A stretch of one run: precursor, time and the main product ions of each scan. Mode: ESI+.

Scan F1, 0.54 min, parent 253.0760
69.034, 3%; 84.960, 6%; 133.034, 5%; 161.029, 100%; 179.040, 4%; 206.966, 2%; 207.071, 14%; 216.951, 35%; 234.961, 45%; 234.996, 6%; 235.962, 3%.

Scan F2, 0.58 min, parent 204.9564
90.977, 63%; 163.027, 2%; 186.912, 100%.

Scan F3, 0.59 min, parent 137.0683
51.943, 4%; 62.982, 50%; 88.997, 7%; 96.922, 6%; 104.992, 100%; 137.069, 95%.

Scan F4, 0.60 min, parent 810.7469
80.948, 65%; 82.945, 28%; 90.977, 13%; 96.922, 100%; 98.919, 40%; 112.896, 98%; 114.893, 38%; 196.865, 23%; 198.862, 26%; 206.894, 32%; 208.891, 18%; 216.922, 16%; 254.824, 45%; 256.821, 65%; 258.818, 21%; 264.853, 14%; 266.849, 17%; 272.795, 13%.

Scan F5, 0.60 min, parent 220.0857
57.985, 2%; 82.945, 100%; 90.976, 21%; 91.981, 3%; 130.086, 4%; 148.050, 3%; 159.051, 6%; 200.062, 3%; 202.886, 32%.

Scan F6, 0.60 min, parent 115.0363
58.065, 37%; 87.092, 13%; 109.961, 6%; 115.037, 100%.

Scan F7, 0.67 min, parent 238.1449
72.937, 4%; 89.940, 2%; 90.948, 4%; 107.950, 3%; 131.950, 4%; 133.966, 9%; 145.966, 10%; 147.981, 3%; 149.961, 11%; 151.976, 14%; 163.977, 22%; 164.985, 18%; 165.992, 9%; 167.993, 3%; 177.992, 100%; 179.971, 7%; 191.022, 3%; 208.003, 3%.

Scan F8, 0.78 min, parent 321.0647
149.012, 5%; 154.981, 4%; 172.952, 3%; 172.993, 3%; 199.008, 15%; 211.008, 14%; 222.014, 6%; 223.011, 7%; 228.022, 4%; 228.980, 61%; 229.018, 100%; 241.022, 6%; 246.985, 32%; 247.030, 3%.

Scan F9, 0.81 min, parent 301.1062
57.070, 5%; 117.924, 4%; 203.000, 42%; 209.059, 58%; 221.010, 100%; 221.087, 18%.

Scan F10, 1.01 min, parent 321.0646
149.012, 3%; 154.982, 4%; 172.993, 2%; 199.008, 15%; 211.008, 19%; 228.022, 6%; 228.976, 30%; 229.018, 100%; 246.979, 37%; 247.028, 2%; 264.990, 2%.

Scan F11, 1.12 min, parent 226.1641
57.070, 5%; 71.049, 5%; 93.080, 4%; 117.840, 5%; 128.921, 5%; 136.972, 5%; 152.986, 9%; 164.984, 22%; 179.003, 7%; 184.948, 100%; 197.013, 40%; 207.055, 8%; 209.014, 17%; 223.075, 11%.

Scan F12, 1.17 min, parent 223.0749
121.101, 2%; 123.023, 12%; 131.002, 9%; 135.023, 34%; 137.039, 3%; 149.012, 34%; 149.039, 75%; 153.034, 18%; 164.984, 10%; 167.023, 10%; 167.049, 29%; 177.007, 2%; 181.955, 2%; 182.950, 26%; 205.038, 2%; 205.065, 3%; 223.075, 100%.

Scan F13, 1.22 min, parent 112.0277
56.965, 16%; 57.034, 4%; 75.010, 18%; 75.044, 2%; 84.015, 100%; 90.015, 6%; 93.020, 83%; 99.020, 5%; 112.028, 3%.

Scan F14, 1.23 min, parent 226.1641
81.070, 4%; 152.987, 7%; 154.937, 4%; 164.214, 3%; 164.985, 24%; 170.997, 5%; 179.002, 6%; 184.948, 100%; 197.012, 28%; 207.055, 3%; 209.013, 4%; 223.076, 15%.

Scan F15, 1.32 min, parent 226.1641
104.005, 5%; 152.986, 25%; 164.984, 28%; 166.059, 6%; 184.947, 100%; 197.012, 11%; 207.055, 23%; 208.058, 6%; 223.075, 33%.

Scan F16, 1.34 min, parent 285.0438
57.070, 5%; 154.982, 9%; 164.985, 21%; 192.979, 11%; 199.008, 13%; 209.060, 11%; 211.008, 28%; 211.056, 34%; 221.010, 30%; 229.018, 100%; 235.075, 14%; 239.021, 28%; 244.950, 15%; 247.076, 10%; 255.034, 76%; 265.086, 60%; 267.035, 5%; 285.045, 34%.

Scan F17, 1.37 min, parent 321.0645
149.012, 5%; 199.008, 14%; 209.061, 6%; 211.007, 16%; 221.010, 13%; 228.021, 5%; 228.968, 20%; 229.018, 100%; 235.075, 2%; 246.979, 35%; 247.030, 2%; 247.076, 10%.

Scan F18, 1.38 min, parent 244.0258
116.963, 2%; 146.974, 3%; 158.981, 4%; 164.984, 10%; 190.999, 4%; 202.970, 3%; 203.000, 16%; 214.940, 3%; 216.008, 2%; 218.995, 3%; 221.010, 100%; 244.027, 3%.

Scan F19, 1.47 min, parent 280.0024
57.070, 3%; 149.023, 15%; 164.984, 7%; 191.000, 2%; 203.000, 15%; 205.038, 4%; 221.010, 100%; 222.017, 2%; 238.976, 92%; 243.020, 7%; 244.026, 4%.

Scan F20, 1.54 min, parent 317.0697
163.028, 6%; 168.998, 6%; 187.007, 9%; 199.007, 3%; 205.038, 5%; 213.023, 6%; 219.054, 29%; 225.023, 5%; 237.064, 31%; 242.038, 7%; 243.013, 4%; 243.034, 100%; 269.049, 5%; 279.074, 2%; 317.071, 62%.

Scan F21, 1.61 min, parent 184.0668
57.034, 3%; 72.937, 9%; 90.948, 4%; 110.031, 7%; 112.028, 5%; 113.964, 48%; 114.966, 3%; 119.036, 100%; 127.022, 7%; 128.041, 21%; 131.974, 17%; 141.959, 15%; 143.920, 3%; 147.049, 5%; 159.969, 11%; 164.984, 3%; 168.054, 4%; 184.067, 16%.

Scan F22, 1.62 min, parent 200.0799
74.096, 4%; 103.023, 2%; 110.031, 8%; 112.028, 3%; 119.036, 100%; 128.041, 20%; 128.951, 5%; 131.001, 2%; 146.961, 2%; 147.049, 5%; 156.054, 4%; 158.961, 2%; 163.062, 23%; 184.067, 4%; 200.080, 32%.

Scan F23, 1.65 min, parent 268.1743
136.062, 100%; 149.012, 7%; 177.007, 16%; 195.017, 3%; 233.031, 11%; 251.043, 4%.

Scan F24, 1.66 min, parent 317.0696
154.982, 3%; 163.028, 6%; 168.997, 8%; 172.992, 2%; 187.008, 14%; 199.007, 9%; 211.007, 5%; 213.023, 3%; 219.053, 27%; 225.023, 10%; 229.019, 4%; 235.026, 5%; 237.064, 32%; 242.037, 4%; 243.034, 100%; 269.050, 10%; 317.071, 55%.

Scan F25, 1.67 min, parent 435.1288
219.054, 78%; 235.026, 2%; 237.064, 100%; 255.030, 89%; 399.153, 11%.

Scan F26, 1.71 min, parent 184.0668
57.034, 3%; 71.049, 3%; 72.937, 9%; 90.947, 4%; 103.023, 4%; 110.030, 5%; 112.028, 7%; 113.964, 48%; 114.965, 4%; 119.036, 100%; 127.022, 8%; 128.041, 18%; 131.974, 16%; 141.959, 16%; 147.049, 11%; 159.969, 12%; 161.029, 3%; 184.067, 3%.

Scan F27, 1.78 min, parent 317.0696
168.998, 4%; 187.008, 10%; 199.008, 3%; 213.024, 3%; 219.054, 15%; 225.023, 10%; 235.025, 3%; 237.064, 16%; 242.038, 4%; 243.034, 100%; 269.049, 10%; 317.071, 47%.

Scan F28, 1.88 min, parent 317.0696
163.028, 2%; 168.997, 2%; 187.008, 11%; 213.024, 3%; 219.054, 16%; 225.024, 8%; 235.025, 4%; 237.064, 13%; 242.038, 7%; 243.034, 100%; 269.050, 9%; 317.071, 39%.

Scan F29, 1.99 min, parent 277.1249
51.006, 1%; 57.070, 2%; 74.024, 1%; 132.960, 1%; 136.929, 1%; 164.985, 10%; 191.000, 8%; 203.000, 4%; 213.924, 1%; 227.918, 1%; 235.026, 5%; 235.169, 20%; 236.029, 1%; 275.019, 1%; 277.125, 100%.

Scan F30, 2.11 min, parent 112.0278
56.965, 18%; 57.034, 3%; 70.942, 3%; 74.975, 2%; 75.010, 14%; 75.044, 2%; 84.015, 100%; 90.015, 6%; 93.020, 79%; 99.020, 3%.

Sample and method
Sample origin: Elephas maximus
Acquired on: Q Exactive
Method: LC-MS/MS, Q Exactive, DDA
Material: feces
Extract: 50% methanol
Dataset: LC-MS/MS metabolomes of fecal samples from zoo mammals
